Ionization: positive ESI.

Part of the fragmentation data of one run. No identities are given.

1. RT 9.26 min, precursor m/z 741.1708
strong (15-100%)	741.1656
weak (0-15%)	175.1367,739.5059,739.1779,108.0823,99.0782,291.2132,117.0872,115.0727,215.1479,166.1297,233.1740,101.0943,563.3784,653.4107,479.2776,87.0425,273.1812

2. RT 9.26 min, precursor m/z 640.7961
strong (15-100%)	117.0898,233.1741,175.1338,108.0836,99.0789,115.0732,166.1260,101.0938,204.1545
weak (0-15%)	447.2887,496.8262,103.0718,262.1972,638.9503,87.0413,621.4363,467.3098,195.1429

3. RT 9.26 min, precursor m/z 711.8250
strong (15-100%)	711.8159,117.0884,108.0832,175.1302
weak (0-15%)	157.1212,233.1745,99.0781,166.1263,87.0410,215.1506,679.4610,349.2576,505.3346,291.2063,709.4617,159.1384,447.2957,159.1174

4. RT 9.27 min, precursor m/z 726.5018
strong (15-100%)	726.4917,117.0883
weak (0-15%)	108.0845,724.5020,137.1038,233.1764,175.1317,115.0728,215.1479,157.1202,166.1252,273.1844,133.0831,186.1226,447.2870,723.4776,101.0930,724.8366

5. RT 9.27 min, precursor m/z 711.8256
strong (15-100%)	117.0886,108.0832,99.0793,166.1261,175.1313,233.1730,115.0710,103.0744,709.8376,709.5028,313.1974,709.1446,302.2043,708.1530,137.1033,191.1340,253.8456,563.3842

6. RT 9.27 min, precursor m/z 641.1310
strong (15-100%)	117.0888,175.1297,137.1038,99.0793,108.0844,233.1749,115.0729,157.1211,166.1272,87.0402,409.2585,467.3066,101.0927,101.0767,638.0964,638.4236,639.4363,505.3388

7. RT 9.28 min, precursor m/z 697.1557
strong (15-100%)	108.0839,693.4692,175.1294,157.1200,233.1760,117.0888,137.1051,101.0750,695.1469,87.0460,115.0713,99.0782,693.8143,693.9657,677.4431,157.1002,662.1146,398.7797

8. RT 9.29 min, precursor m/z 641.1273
strong (15-100%)	117.0892,175.1328,108.0839,233.1731,115.0743,137.1053,99.0776,166.1264,87.0408,291.2140
weak (0-15%)	204.1552,101.0938,638.7559,195.1524,267.1755,157.1171,638.0902,438.2834

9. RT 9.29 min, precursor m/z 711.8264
strong (15-100%)	117.0872,175.1309,137.1050,115.0745,233.1799,166.1281,709.4835,186.1237,101.0940,215.1423,273.1889,99.0771,88.0475,81.0260,87.0382,244.1609,281.1826,157.1187

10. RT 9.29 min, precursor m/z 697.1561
strong (15-100%)	108.0841,117.0900,99.0781,233.1746,447.2961,175.1308,215.1473,273.1843,695.4484,563.3713,115.0727,87.0401,137.1045,503.3193,695.4916,147.0984,291.2117,389.2486

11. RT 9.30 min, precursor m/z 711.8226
strong (15-100%)	711.8172
weak (0-15%)	117.0901,108.0845,175.1328,87.0421,99.0769,115.0762,166.1266,101.0949,709.4565,505.3326,563.3713,389.2586,81.0285,233.1763,448.2879,273.1858,449.3011

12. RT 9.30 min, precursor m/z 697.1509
strong (15-100%)	117.0900,115.0719,215.1450,693.4751,108.0815,99.0785,166.1265,175.1326,137.1058,235.1611,210.8190,87.0413,447.2888,249.1732,607.3969,133.0828,694.8187,118.0900
